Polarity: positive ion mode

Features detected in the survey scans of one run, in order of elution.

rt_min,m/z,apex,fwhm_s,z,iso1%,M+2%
17.93,148.473,1.1e1,5,-,-,-
17.94,127.970,2.1e1,7,-,-,-
17.94,277.858,1.4e1,4,-,-,-
17.94,112.960,4.6e1,19,-,-,-
17.94,416.742,1.1e1,5,-,-,-
17.95,410.780,2.4e1,5,-,-,-
17.95,184.967,2.2e1,5,-,-,-
17.96,210.929,4.5e1,6,-,-,-
17.96,126.963,2.7e1,5,-,-,-
17.96,235.946,1.9e1,6,-,-,-
17.96,607.645,1.7e1,5,-,-,-
17.96,153.949,1.3e1,5,-,-,-
17.96,576.653,1.0e1,2,-,-,-
17.96,132.976,9.1e0,3,-,-,-
17.97,304.884,2.4e1,4,-,-,-
17.97,206.435,2.2e1,7,-,-,-
17.97,146.982,2.0e1,4,-,-,-
17.97,249.394,1.6e1,3,-,-,-
17.97,136.462,1.2e1,8,-,-,-
17.98,210.924,4.7e1,9,-,-,-
17.98,131.971,2.3e1,7,-,-,-
17.98,405.796,1.8e1,6,-,-,-
17.98,138.994,1.5e1,2,-,-,-
17.98,730.557,1.0e1,4,-,-,-
17.99,351.882,1.6e1,6,-,-,-
17.99,572.694,1.4e1,6,-,-,-
17.99,186.462,1.2e1,5,-,-,-
17.99,609.667,1.2e1,4,-,-,-
17.99,385.831,4.7e1,10,-,-,-
17.99,414.748,4.3e1,8,-,-,-
17.99,185.964,4.1e1,11,-,-,-
17.99,350.869,2.6e1,9,-,-,-
17.99,230.892,1.5e1,4,-,-,-
17.99,117.938,1.4e1,3,-,-,-
17.99,174.457,9.1e0,8,-,-,-
18.00,145.933,3.1e1,9,-,-,-
18.00,125.470,2.8e1,8,-,-,-
18.00,173.949,1.4e1,5,-,-,-
18.00,117.963,1.1e1,4,-,-,-
18.01,165.451,3.8e1,8,-,-,-
18.01,303.884,3.7e1,10,-,-,-
18.01,149.953,2.9e1,3,-,-,-
18.01,133.973,2.3e1,5,-,-,-
18.01,261.909,1.7e1,4,-,-,-
18.01,137.991,1.6e1,4,-,-,-
18.01,484.796,1.3e1,3,-,-,-
18.01,269.898,1.1e1,4,-,-,-
18.02,169.978,3.5e1,10,-,-,-
18.02,412.757,1.6e1,5,-,-,-
18.02,490.730,1.4e1,4,-,-,-
18.03,127.458,1.5e1,12,-,-,-
18.03,339.847,1.0e1,4,-,-,-
18.04,652.662,9.4e0,4,-,-,-
18.05,117.935,1.7e1,7,-,-,-
18.05,186.465,9.1e0,8,-,-,-
18.06,249.386,1.6e1,5,-,-,-
18.06,155.999,1.3e1,6,-,-,-
18.06,166.450,1.0e1,5,-,-,-
18.06,103.957,8.7e0,13,-,-,-
18.07,134.478,1.7e1,10,-,-,-
18.08,131.974,1.9e1,6,-,-,-
18.08,191.935,1.3e1,3,-,-,-
18.09,310.848,3.8e1,5,-,-,-
18.09,115.969,3.7e1,15,-,-,-
18.09,259.889,2.4e1,7,-,-,-
18.09,136.468,1.2e1,3,-,-,-
18.10,414.742,4.9e1,4,-,-,-
18.10,236.951,2.6e1,6,-,-,-
18.10,223.915,2.5e1,10,-,-,-
18.10,149.953,2.4e1,6,-,-,-
18.10,336.864,2.2e1,4,-,-,-
18.10,153.948,1.6e1,11,-,-,-
18.10,183.988,1.4e1,4,-,-,-
18.10,126.964,1.4e1,4,-,-,-
18.11,293.851,4.4e1,17,-,-,-
18.11,109.022,1.2e1,3,-,-,-
18.11,560.662,9.1e0,4,-,-,-
18.13,414.747,4.3e1,15,-,-,-
18.13,363.791,3.5e1,3,-,-,-
18.13,165.449,3.4e1,10,-,-,-
18.13,304.895,2.7e1,10,-,-,-
18.13,332.885,1.2e1,7,-,-,-
18.13,136.462,1.2e1,4,-,-,-
18.14,334.877,4.8e1,10,-,-,-
18.15,275.894,2.5e1,4,-,-,-
18.15,144.936,1.6e1,12,-,-,-
18.15,144.986,1.5e1,6,-,-,-
18.15,386.837,1.4e1,4,-,-,-
18.16,185.967,2.6e1,4,-,-,-
18.16,410.776,2.2e1,8,-,-,-
18.17,363.799,2.9e1,3,-,-,-
18.17,408.788,2.9e1,11,-,-,-
18.17,607.653,1.0e1,5,-,-,-
18.18,480.720,1.3e1,7,-,-,-
18.18,294.853,1.2e1,5,-,-,-
18.19,126.972,1.9e1,6,-,-,-
18.20,408.791,3.1e1,7,-,-,-
18.20,318.799,1.9e1,8,-,-,-
18.20,311.861,1.0e1,5,-,-,-
18.21,338.847,3.8e1,5,-,-,-
